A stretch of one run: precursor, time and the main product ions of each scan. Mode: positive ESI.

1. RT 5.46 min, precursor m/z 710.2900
105.034 (29), 106.037 (7), 163.075 (31), 164.079 (10), 365.135 (52), 366.139 (96), 367.141 (100), 368.144 (51)

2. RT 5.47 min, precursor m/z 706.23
105.034 (13), 107.086 (4), 163.075 (35), 164.078 (8), 167.926 (4), 189.112 (4), 261.027 (5), 365.135 (100), 402.048 (4), 430.679 (4), 431.274 (4), 537.966 (4)

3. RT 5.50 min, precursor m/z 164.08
105.034 (43), 106.037 (100), 164.079 (52)

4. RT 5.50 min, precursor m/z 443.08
100.112 (3), 105.034 (87), 150.984 (6), 163.075 (100), 212.984 (4), 235.005 (20), 253.015 (44), 293.046 (9), 311.057 (19)

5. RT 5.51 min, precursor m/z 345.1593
105.034 (100), 106.037 (62), 107.040 (16), 163.075 (82), 164.079 (84), 165.081 (61)

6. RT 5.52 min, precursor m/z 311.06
105.034 (20), 107.086 (4), 121.101 (4), 123.080 (3), 125.096 (5), 128.963 (3), 130.979 (14), 135.117 (5), 137.096 (3), 148.989 (4), 149.132 (3), 150.984 (33), 161.095 (4), 182.974 (19), 191.015 (12), 194.974 (12), 200.984 (10), 209.025 (18), 209.117 (9), 212.984 (33), 235.005 (44), 247.205 (3), 250.999 (5), 253.016 (100), 275.201 (4), 293.046 (8), 293.213 (15), 311.057 (13)

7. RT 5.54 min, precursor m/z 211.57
105.034 (100), 163.075 (6), 179.001 (17), 197.012 (72)

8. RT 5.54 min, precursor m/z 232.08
105.034 (100), 163.075 (8), 179.001 (12), 197.012 (58), 215.022 (20)

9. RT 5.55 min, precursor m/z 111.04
111.044 (32), 111.056 (6), 111.081 (100), 111.092 (24), 111.117 (7)

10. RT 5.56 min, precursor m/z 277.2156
105.070 (53), 107.086 (69), 109.065 (18), 109.101 (48), 111.081 (12), 117.070 (13), 119.086 (35), 121.101 (31), 123.081 (8), 123.117 (15), 125.096 (24), 131.085 (15), 133.101 (58), 135.080 (9), 135.117 (29), 143.086 (8), 147.080 (5), 147.117 (42), 149.133 (27), 151.112 (100), 157.101 (9), 161.096 (8), 161.132 (36), 163.148 (14), 165.127 (31), 171.117 (15), 175.148 (13), 179.143 (15), 185.132 (8), 189.127 (8), 213.080 (8), 231.210 (19), 241.195 (11), 249.220 (9), 259.206 (16), 277.216 (100)

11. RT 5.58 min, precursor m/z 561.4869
107.086 (12), 109.101 (43), 111.117 (11), 119.086 (12), 121.065 (11), 121.101 (19), 123.117 (23), 133.086 (25), 135.117 (14), 137.132 (15), 149.132 (11), 151.148 (15), 159.116 (11), 165.164 (14), 173.132 (14), 195.137 (11), 209.153 (13), 279.232 (12), 293.247 (23), 307.263 (37), 319.263 (12), 321.278 (24), 329.248 (9), 335.294 (11), 391.356 (14), 405.372 (30), 413.339 (9), 417.379 (11), 419.388 (31), 427.356 (10), 445.363 (12), 449.362 (12), 463.377 (21), 525.465 (18), 543.477 (50), 561.487 (100)

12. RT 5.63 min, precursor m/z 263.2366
105.070 (17), 107.086 (18), 109.101 (54), 111.080 (4), 113.096 (5), 119.086 (26), 121.101 (31), 123.080 (3), 123.117 (33), 127.112 (4), 133.101 (34), 135.117 (27), 137.097 (6), 137.132 (14), 141.127 (3), 147.117 (32), 149.132 (27), 151.111 (4), 151.148 (11), 161.132 (31), 163.148 (22), 165.164 (16), 167.143 (3), 175.148 (22), 177.164 (8), 179.179 (10), 189.163 (14), 199.064 (6), 203.179 (7), 205.195 (3), 217.075 (5), 217.195 (4), 219.211 (8), 245.226 (96), 263.236 (100)

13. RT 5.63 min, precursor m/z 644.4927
111.117 (8), 117.091 (12), 131.070 (5), 133.086 (100), 177.112 (21)

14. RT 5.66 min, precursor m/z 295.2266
105.070 (40), 107.086 (61), 109.065 (31), 109.101 (31), 117.070 (8), 119.086 (30), 121.101 (28), 123.080 (27), 123.117 (14), 125.096 (18), 133.101 (47), 135.117 (35), 137.060 (34), 143.085 (13), 147.117 (33), 149.133 (26), 151.076 (13), 151.111 (100), 153.127 (27), 161.096 (14), 161.132 (40), 163.148 (15), 165.091 (8), 165.128 (21), 167.143 (19), 171.116 (18), 175.148 (18), 179.143 (17), 185.133 (13), 217.195 (8), 221.152 (8), 231.210 (18), 241.194 (15), 249.221 (24), 259.205 (19), 277.216 (97)

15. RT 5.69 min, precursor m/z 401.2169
123.008 (24), 141.018 (86), 159.029 (69), 169.013 (98), 187.024 (100), 197.008 (4), 197.081 (4), 215.018 (14), 225.075 (4)

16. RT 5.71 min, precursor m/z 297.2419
105.070 (6), 107.086 (20), 109.101 (100), 111.081 (7), 113.096 (11), 119.086 (10), 121.101 (29), 123.117 (42), 125.096 (23), 127.112 (13), 131.085 (9), 133.101 (12), 135.117 (26), 137.096 (6), 137.132 (16), 141.128 (8), 145.101 (8), 147.117 (14), 149.132 (14), 153.127 (9), 155.106 (8), 155.142 (7), 159.117 (8), 161.132 (8), 163.148 (9), 167.143 (10), 169.122 (59), 173.132 (10), 181.158 (7), 187.148 (6), 233.226 (6), 243.210 (9), 251.236 (8), 261.221 (13), 279.231 (42), 297.241 (16)

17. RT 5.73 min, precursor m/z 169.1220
105.070 (14), 107.086 (21), 109.065 (6), 109.101 (25), 111.081 (1), 113.060 (16), 121.101 (3), 123.008 (1), 123.080 (3), 123.117 (19), 125.096 (4), 127.075 (5), 133.101 (23), 151.112 (16), 169.122 (100)

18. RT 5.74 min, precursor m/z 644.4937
111.117 (6), 113.133 (3), 117.091 (12), 131.071 (5), 133.086 (100), 169.194 (4), 177.112 (23)

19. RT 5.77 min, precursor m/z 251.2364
107.086 (7), 109.101 (37), 121.101 (18), 123.117 (7), 135.117 (12), 141.127 (12), 149.133 (4), 151.148 (11), 155.143 (4), 169.158 (100), 183.174 (4), 233.226 (5), 251.236 (50)

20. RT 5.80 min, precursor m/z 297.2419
107.086 (13), 109.101 (16), 111.081 (3), 121.101 (17), 123.117 (8), 131.086 (4), 135.117 (19), 137.133 (5), 141.127 (6), 149.096 (4), 149.132 (6), 151.148 (4), 153.127 (38), 169.158 (24), 183.138 (100), 219.210 (3), 233.226 (7), 243.210 (6), 251.237 (20), 261.221 (8), 279.231 (9)

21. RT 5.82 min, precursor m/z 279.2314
105.070 (6), 107.086 (52), 109.101 (48), 111.080 (12), 113.096 (5), 117.070 (7), 119.086 (8), 121.101 (50), 123.117 (13), 125.096 (6), 131.085 (10), 133.101 (8), 135.081 (11), 135.117 (68), 137.096 (9), 137.132 (12), 145.101 (9), 147.117 (7), 149.023 (5), 149.096 (13), 149.132 (18), 151.148 (7), 153.127 (100), 159.116 (11), 161.132 (6), 163.111 (9), 163.148 (3), 173.132 (9), 181.158 (8), 183.137 (7), 219.210 (8), 233.225 (12), 243.211 (11), 251.238 (10), 261.221 (16), 279.232 (18)

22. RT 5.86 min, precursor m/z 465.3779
111.117 (6), 117.091 (4), 133.086 (100), 177.112 (17), 401.166 (4)

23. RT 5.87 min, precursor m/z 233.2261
107.086 (24), 109.101 (20), 121.101 (100), 123.117 (8), 135.117 (90), 137.132 (8), 149.132 (29), 151.148 (14), 163.148 (8), 165.163 (6), 177.163 (4), 191.179 (5), 233.226 (72)

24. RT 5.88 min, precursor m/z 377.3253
107.070 (7), 111.117 (5), 133.086 (100), 151.096 (13), 177.112 (11), 195.122 (39), 354.203 (5)

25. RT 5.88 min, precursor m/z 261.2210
105.070 (9), 107.086 (15), 109.101 (14), 117.070 (4), 119.086 (7), 121.101 (25), 123.080 (3), 123.117 (10), 131.085 (9), 133.101 (10), 135.117 (23), 137.132 (11), 145.101 (9), 147.117 (12), 149.023 (3), 149.096 (5), 149.132 (16), 151.112 (4), 151.148 (5), 159.117 (12), 161.132 (15), 163.111 (14), 163.148 (11), 173.133 (10), 175.148 (8), 177.127 (5), 177.163 (6), 179.142 (3), 187.148 (9), 191.143 (3), 201.163 (5), 205.158 (4), 215.179 (3), 233.226 (13), 243.210 (66), 261.221 (100)

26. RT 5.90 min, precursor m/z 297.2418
105.070 (4), 107.086 (54), 109.102 (30), 111.081 (5), 111.117 (5), 121.101 (100), 123.117 (14), 133.101 (5), 135.080 (4), 135.117 (72), 137.132 (17), 139.075 (3), 145.101 (3), 149.096 (4), 149.132 (43), 151.148 (16), 159.116 (4), 161.132 (6), 163.148 (6), 167.106 (4), 167.143 (33), 173.132 (3), 177.164 (6), 183.138 (4), 187.148 (4), 191.179 (4), 233.226 (63), 243.210 (18), 251.237 (5), 261.221 (13), 279.231 (9)

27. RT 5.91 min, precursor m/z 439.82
102.068 (7), 117.091 (4), 124.081 (4), 133.086 (100), 134.089 (18), 151.096 (3), 177.112 (16), 178.115 (4), 195.123 (4), 239.149 (9), 240.153 (10)

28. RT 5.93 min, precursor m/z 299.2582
107.086 (25), 109.101 (100), 111.117 (59), 113.096 (14), 119.085 (18), 121.101 (45), 123.081 (6), 123.117 (69), 125.097 (6), 125.132 (15), 127.112 (6), 133.101 (36), 135.117 (37), 137.096 (7), 137.132 (37), 139.111 (10), 147.117 (29), 149.132 (36), 151.112 (14), 151.148 (20), 161.132 (26), 163.148 (39), 165.128 (14), 165.164 (16), 167.143 (5), 175.148 (26), 177.163 (5), 179.143 (15), 179.179 (6), 181.158 (7), 189.164 (21), 235.241 (20), 245.226 (35), 253.252 (13), 263.236 (29), 299.258 (5)

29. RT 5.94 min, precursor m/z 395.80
102.068 (7), 133.086 (100), 134.089 (17), 151.096 (5), 177.112 (13), 178.115 (4), 195.123 (27), 196.126 (17), 378.329 (4)

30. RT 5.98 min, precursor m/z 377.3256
107.070 (9), 111.117 (7), 133.086 (100), 151.096 (12), 177.112 (10), 195.123 (36)

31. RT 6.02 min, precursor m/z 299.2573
105.070 (9), 107.086 (24), 109.101 (38), 111.081 (5), 111.117 (22), 119.086 (14), 121.101 (11), 123.117 (52), 125.096 (5), 125.133 (5), 133.101 (18), 135.117 (8), 137.096 (5), 137.132 (12), 139.112 (4), 141.127 (100), 147.116 (15), 149.133 (9), 151.111 (7), 151.148 (6), 161.132 (12), 163.148 (10), 165.127 (7), 165.163 (5), 169.158 (6), 175.148 (11), 179.143 (5), 179.179 (5), 181.158 (5), 189.163 (5), 193.159 (4), 235.242 (8), 245.226 (21), 253.252 (14), 263.237 (10), 299.258 (4)

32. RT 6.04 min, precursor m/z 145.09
103.956 (17), 121.966 (100), 122.019 (25)

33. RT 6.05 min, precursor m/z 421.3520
133.086 (100), 151.096 (6), 177.112 (12), 195.122 (6), 239.148 (10)

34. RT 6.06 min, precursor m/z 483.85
117.091 (3), 133.086 (100), 134.089 (28), 177.112 (18), 178.115 (10), 195.122 (3), 239.148 (3), 283.174 (6), 284.179 (5)

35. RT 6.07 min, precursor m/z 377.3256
107.070 (12), 133.086 (100), 151.096 (13), 177.112 (12), 195.122 (38)

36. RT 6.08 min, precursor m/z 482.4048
111.117 (5), 113.133 (4), 117.091 (5), 133.086 (100), 177.112 (23), 195.123 (4), 239.148 (5), 283.174 (10)

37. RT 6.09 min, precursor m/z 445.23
177.029 (7), 179.068 (29), 231.039 (3), 259.034 (41), 277.044 (3), 287.101 (10), 289.117 (3), 315.096 (63), 333.107 (23), 343.164 (21), 345.179 (5), 371.159 (13), 389.169 (58), 445.232 (100)

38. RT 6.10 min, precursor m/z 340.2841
109.101 (6), 111.117 (4), 121.101 (3), 133.101 (4), 137.096 (3), 142.159 (11), 147.117 (3), 154.123 (4), 161.132 (3), 172.133 (6), 245.226 (7), 263.237 (10), 280.263 (34), 298.274 (100), 322.274 (7), 340.284 (39)

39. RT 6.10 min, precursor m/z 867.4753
179.068 (4), 259.034 (8), 315.096 (16), 333.107 (5), 343.164 (5), 371.159 (6), 389.169 (25), 445.232 (100)

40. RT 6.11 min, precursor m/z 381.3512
105.070 (29), 107.086 (23), 109.101 (31), 111.117 (14), 117.070 (10), 119.086 (16), 121.101 (16), 123.117 (18), 125.132 (6), 131.086 (23), 133.101 (57), 135.117 (14), 137.132 (10), 143.085 (6), 145.101 (88), 147.117 (54), 149.132 (11), 151.148 (7), 157.101 (19), 159.117 (89), 161.132 (22), 163.148 (9), 173.132 (28), 175.148 (8), 185.132 (10), 187.148 (10), 199.148 (17), 201.164 (10), 213.163 (17), 227.179 (10), 233.226 (8), 241.195 (12), 255.210 (13), 261.257 (9), 287.272 (7), 381.351 (100)

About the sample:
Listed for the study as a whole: Homo sapiens, Felis catus
Acquired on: qExactive
Study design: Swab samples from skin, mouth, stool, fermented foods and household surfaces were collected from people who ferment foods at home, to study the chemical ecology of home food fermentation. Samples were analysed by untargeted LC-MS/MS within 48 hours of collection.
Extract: 70% methanol swab extract
Method: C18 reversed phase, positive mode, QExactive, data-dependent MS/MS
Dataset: Fermentation Festival Samples GNPS
Keywords: Fermentation
